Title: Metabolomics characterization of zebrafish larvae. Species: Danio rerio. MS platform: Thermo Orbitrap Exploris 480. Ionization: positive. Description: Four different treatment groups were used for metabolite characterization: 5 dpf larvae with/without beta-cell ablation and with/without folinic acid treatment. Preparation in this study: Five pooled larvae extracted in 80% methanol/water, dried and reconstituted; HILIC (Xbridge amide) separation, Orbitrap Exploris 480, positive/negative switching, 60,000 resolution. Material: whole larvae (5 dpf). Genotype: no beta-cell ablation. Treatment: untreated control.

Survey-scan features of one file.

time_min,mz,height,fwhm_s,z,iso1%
2.34,281.175,4.0e5,18,-,-
2.34,426.306,3.9e5,6,1,36
2.34,251.237,3.6e5,5,-,-
2.34,341.316,3.4e5,8,-,-
2.34,237.149,3.3e5,13,-,-
2.34,195.138,3.2e5,16,-,-
2.34,221.117,2.8e5,9,-,-
2.34,774.649,2.7e5,11,-,-
2.34,239.128,2.6e5,11,-,-
2.34,304.176,2.6e5,17,-,-
2.34,209.117,2.3e5,14,-,-
2.34,282.243,2.3e5,7,-,-
2.34,297.170,2.3e5,13,-,-
2.34,316.175,2.1e5,11,-,-
2.34,314.195,2.1e5,10,-,-
2.34,366.300,1.7e5,7,-,-
2.34,759.630,1.7e5,9,-,-
2.34,213.148,1.6e5,6,-,-
2.34,212.118,1.6e5,5,-,-
2.34,265.143,1.6e5,14,-,-
2.34,344.207,1.6e5,9,-,-
2.34,546.364,1.5e5,3,-,-
2.34,327.135,1.5e5,10,-,-
2.34,149.132,1.4e5,9,-,-
2.34,325.238,1.4e5,18,-,-
2.34,320.170,1.3e5,13,-,-
2.34,219.174,1.3e5,8,-,-
2.34,207.174,1.2e5,9,-,-
2.34,233.190,1.2e5,11,-,-
2.34,253.216,1.2e5,11,-,-
2.34,239.139,1.2e5,5,-,-
2.34,339.217,1.1e5,15,-,-
2.34,295.154,9.9e4,13,-,-
2.34,261.185,9.9e4,3,-,-
2.34,165.164,9.7e4,6,-,-
2.34,418.235,9.5e4,4,-,-
2.34,183.174,8.6e4,5,-,-
2.34,372.238,8.1e4,13,-,-
2.36,368.264,7.1e5,5,1,22
2.36,211.169,6.7e5,7,-,-
2.36,97.836,6.4e5,6,-,-
2.36,584.605,6.3e5,10,-,-
2.36,193.159,6.0e5,7,-,-
2.36,775.652,4.7e5,10,-,-
2.36,583.602,4.3e5,9,-,-
2.36,261.221,4.2e5,7,-,-
2.36,175.148,4.0e5,7,-,-
2.36,173.154,4.0e5,5,-,-
2.36,302.196,3.8e5,13,-,-
2.36,277.216,3.6e5,11,-,-
2.36,738.507,3.3e5,13,-,-
2.36,294.264,3.2e5,7,-,-
2.36,253.144,3.2e5,19,-,-
2.36,97.947,3.2e5,7,-,-
2.36,290.196,3.0e5,9,-,-
2.36,240.196,2.9e5,7,-,-
2.36,235.169,2.6e5,11,-,-
2.36,193.122,2.6e5,10,-,-
2.36,276.232,2.5e5,8,-,-
2.36,308.222,2.3e5,7,-,-
2.36,253.155,2.3e5,7,-,-
2.36,252.232,2.3e5,7,-,-
2.36,251.164,2.3e5,18,-,-
2.36,284.258,2.1e5,7,-,-
2.36,277.237,2.0e5,7,-,-
2.36,203.179,2.0e5,5,-,-
2.36,229.180,1.9e5,5,-,-
2.36,221.190,1.9e5,12,-,-
2.36,334.250,1.8e5,7,-,-
2.36,292.121,1.7e5,6,-,-
2.36,351.238,1.7e5,4,-,-
2.36,299.258,1.7e5,8,-,-
2.36,177.127,1.6e5,17,-,-
2.36,354.285,1.4e5,10,-,-
2.36,163.112,1.4e5,18,-,-
2.36,868.514,1.4e5,5,-,-
2.36,215.164,1.4e5,7,-,-
2.36,284.222,1.3e5,10,-,-
2.36,170.154,1.2e5,7,-,-
2.36,219.138,1.2e5,14,-,-
2.36,338.163,1.2e5,5,-,-
2.36,175.112,1.2e5,8,-,-
2.36,223.064,1.2e5,15,-,-
2.36,764.607,1.2e5,9,-,-
2.36,351.216,1.2e5,9,-,-
2.36,758.625,1.1e5,9,-,-
2.36,815.695,1.1e5,16,-,-
2.36,307.263,1.0e5,6,-,-
2.36,275.201,1.0e5,6,-,-
2.36,253.253,9.3e4,5,-,-
2.36,87.736,9.2e4,39,-,-
2.36,284.186,9.0e4,9,-,-
2.37,312.253,6.0e5,9,-,-
2.37,183.078,5.4e5,7,-,-
2.37,330.058,4.3e5,5,-,-
2.37,226.180,4.1e5,9,-,-
2.37,246.170,2.8e5,12,-,-
2.37,233.226,2.5e5,6,-,-
2.37,181.122,2.2e5,13,-,-
2.37,383.279,1.9e5,7,-,-
2.37,281.247,1.7e5,9,-,-
2.37,271.202,1.7e5,6,-,-
2.37,230.175,1.7e5,8,-,-
2.37,318.240,1.6e5,8,-,-
2.37,370.331,1.6e5,8,-,-
2.37,370.295,1.3e5,15,-,-
2.37,804.679,1.3e5,12,-,-
2.37,307.248,1.1e5,3,-,-
2.37,321.206,1.0e5,14,-,-
2.37,403.232,8.7e4,3,-,-
2.38,314.269,3.2e5,9,-,-
2.38,320.207,2.4e5,7,-,-
2.38,285.170,2.0e5,13,-,-
2.38,327.301,1.3e5,8,-,-
2.38,195.102,1.3e5,17,-,-
2.38,143.107,1.0e5,8,-,-
2.38,121.101,9.5e4,7,-,-
2.38,151.148,8.7e4,7,-,-
2.39,272.149,4.8e5,9,-,-
2.39,308.280,3.7e5,7,-,-
2.39,254.175,3.0e5,7,-,-
2.39,293.196,1.6e5,6,-,-
2.39,123.080,1.4e5,11,-,-
2.39,230.139,1.4e5,13,-,-
2.39,310.222,1.1e5,4,-,-
2.39,803.676,9.2e4,9,-,-
2.40,324.290,6.1e5,8,1,23
2.40,212.164,4.1e5,8,-,-
2.40,257.175,4.0e5,11,-,-
2.40,288.181,3.0e5,13,-,-
2.40,179.143,2.9e5,9,-,-
2.40,167.107,2.5e5,10,-,-
2.40,286.165,2.5e5,9,-,-
2.40,183.138,2.4e5,10,-,-
2.40,396.332,2.3e5,9,-,-
2.40,350.305,2.3e5,9,-,-
2.40,339.301,2.2e5,6,-,-
2.40,161.132,2.0e5,11,-,-
2.40,179.064,1.9e5,11,-,-
2.40,301.118,1.8e5,5,-,-
2.40,156.138,1.7e5,7,-,-
2.40,308.153,1.7e5,8,-,-
2.40,223.169,1.6e5,15,-,-
2.40,251.128,1.5e5,13,-,-
2.40,739.511,1.5e5,13,-,-
2.40,335.280,1.4e5,7,-,-
2.40,463.131,1.4e5,7,-,-
2.40,320.256,1.3e5,8,-,-
2.40,384.148,1.3e5,3,-,-
2.40,590.391,1.3e5,3,-,-
2.40,814.558,1.3e5,16,-,-
2.40,98.060,1.3e5,5,-,-
2.40,216.123,1.2e5,3,-,-
2.40,199.096,1.1e5,11,-,-
2.40,191.143,1.1e5,10,-,-
2.40,313.257,1.1e5,8,-,-
2.40,304.212,1.1e5,22,-,-
2.40,480.157,9.9e4,5,-,-
2.40,173.165,9.8e4,3,-,-
2.40,372.347,9.3e4,4,-,-
2.40,437.374,9.0e4,3,-,-
2.40,141.091,8.4e4,3,-,-
2.41,654.332,7.5e5,8,1,41
2.41,263.237,5.2e5,12,-,-
2.41,269.211,4.3e5,16,-,-
2.41,637.305,3.6e5,9,1,46
2.41,269.138,3.5e5,10,-,-
2.41,260.149,3.5e5,7,-,-
2.41,197.154,3.1e5,9,-,-
2.41,318.191,2.9e5,13,-,-
2.41,207.138,2.9e5,13,-,-
2.41,216.159,2.7e5,5,-,-
2.41,221.154,2.6e5,11,-,-
2.41,352.307,2.6e5,7,-,-
2.41,291.253,2.6e5,7,-,-
2.41,278.142,2.5e5,5,-,-
2.41,522.249,2.2e5,5,-,-
2.41,244.227,2.1e5,7,-,-
2.41,257.138,1.7e5,13,-,-
2.41,343.332,1.6e5,7,-,-
2.41,790.559,1.6e5,12,-,-
2.41,184.133,1.4e5,5,-,-
2.41,764.549,1.4e5,17,-,-
2.41,228.232,1.3e5,7,-,-
2.41,245.226,1.3e5,6,-,-
2.41,225.112,1.2e5,10,-,-
2.41,382.280,1.2e5,5,-,-
2.41,315.180,1.2e5,9,-,-
2.41,852.605,9.8e4,24,-,-
2.41,366.194,8.9e4,5,-,-
2.42,484.384,3.5e5,7,-,-
2.42,243.159,3.4e5,5,-,-
2.42,440.358,2.7e5,7,-,-
2.42,260.186,2.4e5,7,-,-
2.42,709.493,2.2e5,7,-,-
2.42,242.175,2.0e5,7,-,-
2.42,165.127,1.9e5,12,-,-
2.42,153.091,1.9e5,11,-,-
2.42,332.207,1.8e5,13,-,-
2.42,322.295,1.7e5,6,-,-
